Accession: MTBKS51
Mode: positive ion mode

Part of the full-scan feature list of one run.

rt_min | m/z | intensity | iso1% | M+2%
14.84 | 542.425 | 6.8e1 | - | -
14.84 | 532.467 | 6.2e1 | - | -
14.84 | 608.582 | 5.1e1 | - | -
14.84 | 470.452 | 4.9e1 | - | -
14.84 | 521.476 | 4.9e1 | - | -
14.84 | 634.613 | 4.4e1 | - | -
14.84 | 394.333 | 4.1e1 | - | -
14.84 | 618.572 | 4.0e1 | - | -
14.84 | 588.521 | 3.7e1 | - | -
14.85 | 518.449 | 8.5e1 | - | -
14.85 | 746.532 | 6.7e1 | 41 | -
14.85 | 366.314 | 5.6e1 | - | -
14.85 | 497.474 | 3.3e1 | - | -
14.86 | 534.486 | 7.6e1 | 53 | -
14.86 | 527.417 | 4.0e1 | - | -
14.86 | 610.596 | 3.5e1 | - | -
14.86 | 636.612 | 3.2e1 | - | -
14.86 | 498.489 | 3.2e1 | - | -
14.87 | 520.475 | 8.2e1 | - | -
14.87 | 606.576 | 4.6e1 | - | -
14.87 | 574.516 | 3.9e1 | - | -
14.87 | 478.431 | 1.0e2 | - | -
14.87 | 532.478 | 6.3e1 | - | -
14.87 | 540.427 | 6.3e1 | - | -
14.87 | 571.454 | 4.8e1 | - | -
14.87 | 523.488 | 4.5e1 | - | -
14.88 | 492.445 | 1.1e2 | - | -
14.88 | 702.508 | 6.4e1 | - | -
14.88 | 421.342 | 4.9e1 | - | -
14.88 | 541.436 | 4.0e1 | - | -
14.89 | 270.276 | 1.3e2 | - | -
14.89 | 284.907 | 8.3e1 | - | -
14.89 | 536.495 | 7.1e1 | - | -
14.89 | 495.461 | 5.2e1 | - | -
14.89 | 423.338 | 4.2e1 | - | -
14.89 | 568.551 | 4.0e1 | - | -
14.89 | 554.538 | 3.9e1 | - | -
14.89 | 500.417 | 3.6e1 | - | -
14.90 | 445.315 | 4.7e1 | - | -
14.90 | 380.319 | 4.4e1 | - | -
14.90 | 585.462 | 3.4e1 | - | -
14.91 | 530.450 | 6.3e1 | - | -
14.91 | 426.397 | 4.6e1 | - | -
14.91 | 503.420 | 3.5e1 | - | -
14.92 | 512.395 | 7.6e1 | - | -
14.92 | 519.458 | 4.5e1 | - | -
14.92 | 540.537 | 4.0e1 | - | -
14.92 | 565.531 | 3.8e1 | - | -
14.92 | 547.472 | 3.4e1 | - | -
14.93 | 556.440 | 6.8e1 | - | -
14.93 | 440.413 | 5.5e1 | - | -
14.93 | 505.444 | 4.9e1 | - | -
14.93 | 530.455 | 5.9e1 | - | -
14.93 | 642.472 | 3.3e1 | - | -
14.94 | 186.979 | 1.0e2 | - | -
14.94 | 335.273 | 5.8e1 | - | -
14.94 | 620.587 | 5.2e1 | - | -
14.94 | 422.360 | 4.6e1 | - | -
14.94 | 533.472 | 4.4e1 | - | -
14.94 | 380.324 | 4.3e1 | - | -
14.94 | 561.509 | 3.7e1 | - | -
14.94 | 441.340 | 3.6e1 | - | -
14.95 | 284.907 | 9.0e1 | 20 | -
14.95 | 566.547 | 6.1e1 | - | -
14.95 | 562.508 | 6.1e1 | - | -
14.95 | 529.414 | 5.6e1 | - | -
14.95 | 646.589 | 3.5e1 | - | -
14.95 | 553.547 | 3.3e1 | - | -
14.95 | 624.621 | 3.3e1 | - | -
14.96 | 546.479 | 6.0e1 | - | -
14.96 | 474.388 | 3.4e1 | - | -
14.97 | 552.527 | 8.2e1 | - | -
14.97 | 502.423 | 5.8e1 | - | -
14.97 | 516.446 | 5.6e1 | - | -
14.97 | 488.404 | 5.2e1 | - | -
14.97 | 634.604 | 5.1e1 | - | -
14.98 | 466.423 | 1.3e2 | - | -
14.98 | 141.984 | 8.8e1 | - | -
14.98 | 590.543 | 5.7e1 | - | -
14.98 | 245.881 | 4.9e1 | - | -
14.98 | 648.611 | 4.7e1 | - | -
14.98 | 450.393 | 6.8e1 | - | -
14.98 | 574.502 | 5.1e1 | - | -
14.98 | 554.551 | 4.9e1 | - | -
14.98 | 559.487 | 4.8e1 | - | -
14.98 | 426.390 | 4.7e1 | - | -
14.98 | 477.404 | 4.4e1 | - | -
14.98 | 609.254 | 4.1e1 | - | -
14.98 | 241.882 | 3.8e1 | - | -
14.98 | 639.253 | 3.4e1 | - | -
14.99 | 576.528 | 7.9e1 | - | -
14.99 | 498.490 | 5.2e1 | - | -
14.99 | 588.521 | 5.1e1 | - | -
15.00 | 620.596 | 6.2e1 | - | -
15.00 | 505.436 | 5.7e1 | - | -
15.00 | 716.523 | 4.2e1 | - | -
15.00 | 568.559 | 4.1e1 | - | -
15.00 | 565.534 | 4.1e1 | - | -
15.00 | 435.357 | 3.7e1 | - | -
15.00 | 447.342 | 3.4e1 | - | -
15.00 | 583.456 | 3.3e1 | - | -
15.00 | 500.407 | 3.3e1 | - | -
15.01 | 492.438 | 1.3e2 | - | -
15.01 | 423.343 | 5.6e1 | - | -
15.01 | 445.309 | 5.5e1 | - | -
15.01 | 411.350 | 4.9e1 | - | -
15.01 | 671.235 | 4.6e1 | - | -
15.01 | 644.586 | 3.9e1 | - | -
15.01 | 453.768 | 3.8e1 | - | -
15.01 | 585.484 | 3.3e1 | - | -
15.02 | 452.401 | 1.0e2 | - | -
15.02 | 606.572 | 5.9e1 | 62 | -
15.02 | 491.427 | 5.3e1 | - | -
15.02 | 541.426 | 3.3e1 | - | -
15.03 | 498.387 | 7.8e1 | - | -
15.03 | 620.581 | 6.4e1 | - | -
15.03 | 449.369 | 4.0e1 | - | -
15.03 | 605.551 | 3.9e1 | - | -
15.04 | 677.170 | 1.2e2 | - | -
15.04 | 619.239 | 4.6e1 | - | -
15.04 | 410.340 | 8.2e1 | - | -
15.04 | 582.575 | 5.4e1 | - | -
15.04 | 451.389 | 5.3e1 | - | -
15.05 | 538.514 | 7.6e1 | - | -
15.05 | 653.241 | 6.7e1 | 64 | -
15.05 | 590.543 | 6.4e1 | - | -
15.05 | 687.232 | 4.2e1 | - | -
15.06 | 678.174 | 8.6e1 | - | -
15.06 | 509.467 | 8.2e1 | - | -
15.06 | 578.543 | 7.3e1 | - | -
15.06 | 571.446 | 5.3e1 | - | -
15.06 | 453.392 | 5.2e1 | - | -
15.07 | 614.477 | 1.3e2 | - | -
15.07 | 518.452 | 1.0e2 | - | -
15.07 | 564.523 | 8.5e1 | - | -
15.07 | 490.426 | 8.0e1 | - | -
15.07 | 702.507 | 7.2e1 | - | -
15.07 | 669.236 | 6.3e1 | - | -
15.07 | 533.470 | 6.0e1 | - | -
15.07 | 491.418 | 5.6e1 | - | -
15.07 | 488.399 | 5.1e1 | - | -
15.07 | 616.433 | 4.7e1 | - | -
15.07 | 443.325 | 4.7e1 | - | -
15.07 | 703.523 | 4.4e1 | - | -
15.07 | 636.235 | 4.2e1 | - | -
15.07 | 586.523 | 4.0e1 | - | -
15.07 | 429.310 | 3.4e1 | - | -
15.07 | 270.274 | 3.4e1 | - | -
15.07 | 499.379 | 3.4e1 | - | -
15.08 | 424.359 | 7.6e1 | - | -
15.08 | 608.590 | 6.4e1 | - | -
15.08 | 505.446 | 6.0e1 | - | -
15.08 | 746.533 | 5.7e1 | - | -
15.08 | 646.596 | 4.2e1 | - | -
15.08 | 453.774 | 3.4e1 | - | -
15.09 | 482.453 | 1.3e2 | - | -
15.09 | 520.466 | 1.2e2 | - | -
15.09 | 578.541 | 9.2e1 | - | -
15.09 | 622.609 | 7.7e1 | - | -
15.09 | 580.558 | 6.5e1 | - | -
15.09 | 554.424 | 5.4e1 | - | -
15.09 | 685.227 | 3.7e1 | - | -
15.09 | 486.383 | 3.5e1 | - | -
15.09 | 146.985 | 3.3e1 | - | -
15.09 | 466.420 | 1.3e2 | - | -
15.09 | 643.229 | 8.7e1 | - | -
15.09 | 620.595 | 8.1e1 | - | -
15.09 | 493.439 | 7.7e1 | - | -
15.09 | 401.282 | 6.6e1 | - | -
15.09 | 630.564 | 6.0e1 | - | -
15.09 | 526.522 | 5.8e1 | 31 | -
15.09 | 565.530 | 5.3e1 | - | -
15.09 | 575.503 | 4.4e1 | - | -
15.09 | 101.009 | 4.1e1 | - | -
15.10 | 534.484 | 1.3e2 | 47 | -
15.10 | 592.552 | 7.8e1 | - | -
15.10 | 521.464 | 7.2e1 | - | -
15.10 | 502.422 | 7.1e1 | - | -
15.10 | 479.424 | 6.2e1 | - | -
15.10 | 606.573 | 5.9e1 | - | -
15.10 | 445.314 | 5.9e1 | - | -
15.10 | 676.165 | 5.0e1 | - | -
15.10 | 442.423 | 4.9e1 | - | -
15.10 | 790.560 | 4.4e1 | - | -
15.10 | 545.464 | 4.4e1 | - | -
15.10 | 101.010 | 4.2e1 | - | -
15.10 | 515.424 | 4.0e1 | - | -
15.10 | 409.338 | 3.6e1 | - | -
15.11 | 438.379 | 9.1e1 | - | -
15.11 | 574.508 | 7.9e1 | - | -
15.11 | 679.178 | 7.7e1 | - | -
15.11 | 678.185 | 7.6e1 | - | -
15.11 | 465.398 | 5.8e1 | - | -
15.11 | 616.551 | 5.0e1 | - | -
15.11 | 379.298 | 4.6e1 | - | -
15.11 | 513.414 | 4.4e1 | - | -
15.11 | 635.239 | 3.4e1 | - | -
15.12 | 454.426 | 8.8e1 | - | -
15.12 | 467.417 | 7.1e1 | - | -
15.12 | 656.574 | 4.3e1 | - | -
15.12 | 449.370 | 3.5e1 | - | -
15.13 | 542.430 | 9.4e1 | - | -
15.13 | 282.272 | 9.1e1 | - | -
15.13 | 620.581 | 8.4e1 | - | -
15.13 | 483.458 | 6.4e1 | - | -
15.13 | 637.245 | 6.1e1 | - | -
15.13 | 435.356 | 4.3e1 | - | -
15.14 | 478.426 | 1.1e2 | - | -
15.14 | 493.446 | 7.4e1 | - | -
15.14 | 590.535 | 7.2e1 | - | -
15.14 | 100.013 | 6.8e1 | - | -
15.14 | 618.575 | 6.5e1 | - | -
15.14 | 485.373 | 5.8e1 | - | -
15.14 | 165.991 | 5.7e1 | - | -
15.14 | 669.226 | 5.3e1 | - | -
15.14 | 459.339 | 3.9e1 | - | -
15.14 | 504.440 | 1.1e2 | - | -
15.14 | 563.522 | 6.4e1 | - | -
15.14 | 746.545 | 6.2e1 | - | -
15.14 | 511.486 | 6.0e1 | - | -
15.14 | 716.521 | 5.2e1 | - | -
15.14 | 676.154 | 4.2e1 | - | -
15.14 | 183.963 | 3.5e1 | - | -
15.15 | 548.499 | 1.3e2 | - | -
15.15 | 464.410 | 8.4e1 | - | -
15.15 | 481.441 | 8.2e1 | - | -
15.15 | 560.495 | 7.3e1 | - | -
15.15 | 145.954 | 6.5e1 | - | -
15.15 | 245.878 | 5.8e1 | - | -
15.15 | 531.459 | 5.5e1 | - | -
15.15 | 447.357 | 3.9e1 | - | -
15.15 | 185.985 | 3.4e1 | - | -
15.16 | 366.317 | 6.2e1 | - | -
15.16 | 646.605 | 5.8e1 | - | -
15.16 | 540.429 | 5.6e1 | - | -
15.16 | 527.413 | 5.2e1 | - | -
15.17 | 544.474 | 8.4e1 | 55 | -
15.17 | 530.453 | 8.0e1 | - | -
15.17 | 516.437 | 6.8e1 | - | -
15.17 | 423.337 | 6.7e1 | - | -
15.17 | 672.497 | 5.7e1 | - | -
15.17 | 659.483 | 5.2e1 | - | -
15.17 | 448.380 | 4.1e1 | - | -
15.17 | 411.341 | 4.1e1 | - | -
15.17 | 439.388 | 3.4e1 | - | -
15.18 | 658.491 | 1.0e2 | - | -
15.18 | 596.581 | 6.5e1 | - | -
15.18 | 422.360 | 6.3e1 | - | -
15.18 | 568.562 | 5.6e1 | - | -
15.18 | 557.444 | 4.8e1 | - | -
15.18 | 411.349 | 4.7e1 | - | -
15.18 | 575.519 | 4.4e1 | - | -
15.18 | 313.899 | 3.8e1 | - | -
15.18 | 609.597 | 3.3e1 | - | -
15.19 | 223.989 | 1.2e2 | - | -
15.19 | 542.435 | 9.8e1 | - | -
15.19 | 602.534 | 7.3e1 | - | -
15.19 | 488.397 | 5.0e1 | - | -
15.19 | 447.348 | 4.4e1 | - | -
15.19 | 425.364 | 4.3e1 | - | -
15.19 | 631.576 | 4.0e1 | - | -
15.19 | 475.390 | 3.8e1 | - | -
15.19 | 730.537 | 3.7e1 | - | -
15.19 | 426.399 | 3.6e1 | - | -
15.20 | 538.509 | 1.1e2 | - | -
15.20 | 606.569 | 8.5e1 | - | -
15.20 | 476.407 | 7.4e1 | - | -
15.20 | 612.532 | 6.4e1 | - | -
15.20 | 473.360 | 4.7e1 | - | -
15.20 | 660.618 | 4.5e1 | - | -
15.20 | 637.621 | 3.9e1 | - | -
15.20 | 513.505 | 3.7e1 | - | -
15.20 | 658.625 | 3.5e1 | - | -
15.20 | 470.456 | 9.4e1 | - | -
15.20 | 102.128 | 7.6e1 | - | -
15.20 | 511.489 | 7.2e1 | - | -
15.20 | 579.551 | 5.7e1 | - | -
15.20 | 453.769 | 5.4e1 | - | -
15.20 | 451.385 | 5.2e1 | - | -
15.20 | 616.562 | 5.1e1 | - | -
15.20 | 494.796 | 5.1e1 | - | -
15.20 | 605.555 | 5.0e1 | - | -
15.20 | 555.545 | 4.3e1 | - | -
15.20 | 500.401 | 4.3e1 | - | -
15.20 | 302.897 | 4.2e1 | - | -
15.20 | 656.588 | 3.9e1 | - | -
15.20 | 510.377 | 3.9e1 | - | -
15.20 | 415.292 | 3.8e1 | - | -
15.20 | 485.477 | 3.8e1 | - | -
15.20 | 774.534 | 3.5e1 | - | -
15.21 | 566.540 | 1.1e2 | - | -
15.21 | 590.548 | 9.0e1 | - | -
15.21 | 490.427 | 8.4e1 | - | -
15.21 | 483.451 | 8.0e1 | - | -
15.21 | 115.966 | 7.5e1 | - | -
15.21 | 547.480 | 7.1e1 | - | -
15.21 | 396.327 | 7.0e1 | - | -
15.21 | 716.534 | 5.3e1 | - | -
15.21 | 474.388 | 4.6e1 | - | -
15.21 | 650.641 | 4.5e1 | - | -
15.21 | 587.509 | 4.4e1 | - | -
15.21 | 367.315 | 3.5e1 | - | -
15.21 | 625.630 | 3.3e1 | - | -
15.22 | 669.267 | 9.8e1 | - | -
15.22 | 560.505 | 8.8e1 | - | -
15.22 | 156.993 | 4.9e1 | - | -
15.22 | 760.545 | 4.9e1 | - | -
15.22 | 453.408 | 4.9e1 | - | -
15.22 | 499.386 | 4.8e1 | - | -
15.22 | 553.528 | 4.8e1 | - | -
15.22 | 407.325 | 3.6e1 | - | -
15.22 | 663.445 | 3.5e1 | - | -
15.23 | 524.496 | 1.2e2 | - | -
15.23 | 504.447 | 1.1e2 | - | -
15.23 | 584.471 | 9.1e1 | - | -
15.23 | 628.506 | 7.9e1 | - | -
15.23 | 533.466 | 7.4e1 | - | -
15.23 | 408.350 | 6.5e1 | - | -
15.23 | 703.522 | 5.7e1 | - | -
15.23 | 609.579 | 4.9e1 | - | -
15.23 | 503.417 | 4.4e1 | - | -
15.23 | 664.638 | 4.1e1 | - | -
15.23 | 449.362 | 3.7e1 | - | -
15.23 | 647.608 | 3.6e1 | - | -
15.24 | 530.445 | 8.6e1 | - | -
15.24 | 588.528 | 7.8e1 | - | -
15.24 | 584.465 | 7.3e1 | - | -
15.24 | 540.429 | 6.8e1 | - | -
15.24 | 674.632 | 5.1e1 | - | -
15.24 | 654.572 | 3.7e1 | - | -
15.25 | 440.357 | 1.3e2 | - | -
15.25 | 452.400 | 1.1e2 | - | -
15.25 | 558.480 | 8.0e1 | - | -
15.25 | 465.401 | 6.8e1 | - | -
15.25 | 670.266 | 4.9e1 | - | -
15.25 | 313.239 | 3.8e1 | - | -
15.25 | 241.884 | 3.4e1 | - | -
15.25 | 245.877 | 6.7e1 | - | -
15.25 | 462.392 | 6.1e1 | - | -
15.25 | 450.386 | 6.0e1 | - | -
15.25 | 463.387 | 5.5e1 | - | -
15.25 | 111.279 | 5.3e1 | - | -
15.25 | 514.424 | 4.5e1 | - | -
15.25 | 638.637 | 4.4e1 | - | -
15.25 | 703.510 | 4.3e1 | - | -
15.25 | 256.914 | 4.1e1 | - | -
15.26 | 456.442 | 9.1e1 | - | -
15.26 | 145.957 | 7.6e1 | - | -
15.26 | 746.531 | 6.9e1 | - | -
15.26 | 426.388 | 4.7e1 | - | -
15.26 | 462.399 | 4.6e1 | - | -
15.26 | 114.016 | 4.2e1 | - | -
15.26 | 619.585 | 3.9e1 | - | -
15.27 | 112.518 | 1.2e2 | - | -
15.27 | 284.907 | 1.1e2 | - | -
15.27 | 490.419 | 9.3e1 | - | -
15.27 | 366.311 | 7.0e1 | - | -
15.27 | 469.436 | 6.2e1 | - | -
15.27 | 473.348 | 4.7e1 | - | -
15.27 | 437.354 | 4.7e1 | - | -
15.27 | 640.559 | 4.4e1 | - | -
15.27 | 409.346 | 3.6e1 | - | -
15.27 | 457.333 | 3.5e1 | - | -
15.28 | 484.475 | 9.3e1 | - | -
15.28 | 634.604 | 8.3e1 | - | -
15.28 | 616.556 | 8.0e1 | - | -
15.28 | 622.603 | 7.9e1 | - | -
15.28 | 579.538 | 7.3e1 | - | -
15.28 | 571.452 | 7.0e1 | - | -
15.28 | 423.348 | 6.5e1 | - | -
15.28 | 539.521 | 5.7e1 | - | -
15.28 | 453.777 | 5.3e1 | - | -
15.28 | 670.278 | 5.1e1 | - | -
15.28 | 555.434 | 4.0e1 | - | -
15.28 | 619.420 | 3.9e1 | - | -
15.28 | 419.322 | 3.8e1 | - | -
15.28 | 707.470 | 3.7e1 | - | -
15.28 | 433.333 | 3.5e1 | - | -
15.29 | 529.416 | 8.1e1 | - | -
15.29 | 589.228 | 8.0e1 | - | -
15.29 | 436.368 | 5.9e1 | - | -
15.30 | 606.576 | 9.4e1 | - | -
15.30 | 672.511 | 7.4e1 | - | -
15.30 | 581.562 | 5.8e1 | - | -
15.30 | 475.382 | 5.0e1 | - | -
15.30 | 425.359 | 4.6e1 | - | -
15.30 | 434.361 | 3.6e1 | - | -
15.30 | 513.522 | 3.2e1 | - | -
15.31 | 546.488 | 1.3e2 | - | -
15.31 | 547.489 | 8.7e1 | - | -
15.31 | 488.407 | 5.0e1 | - | -
15.31 | 448.372 | 4.4e1 | - | -
15.31 | 468.437 | 1.3e2 | - | -
15.31 | 223.987 | 1.2e2 | - | -
15.31 | 440.349 | 1.1e2 | - | -
15.31 | 594.565 | 1.0e2 | - | -
15.31 | 598.482 | 9.7e1 | - | -
15.31 | 608.587 | 8.7e1 | - | -
15.31 | 282.275 | 7.7e1 | - | -
15.31 | 482.377 | 6.2e1 | - | -
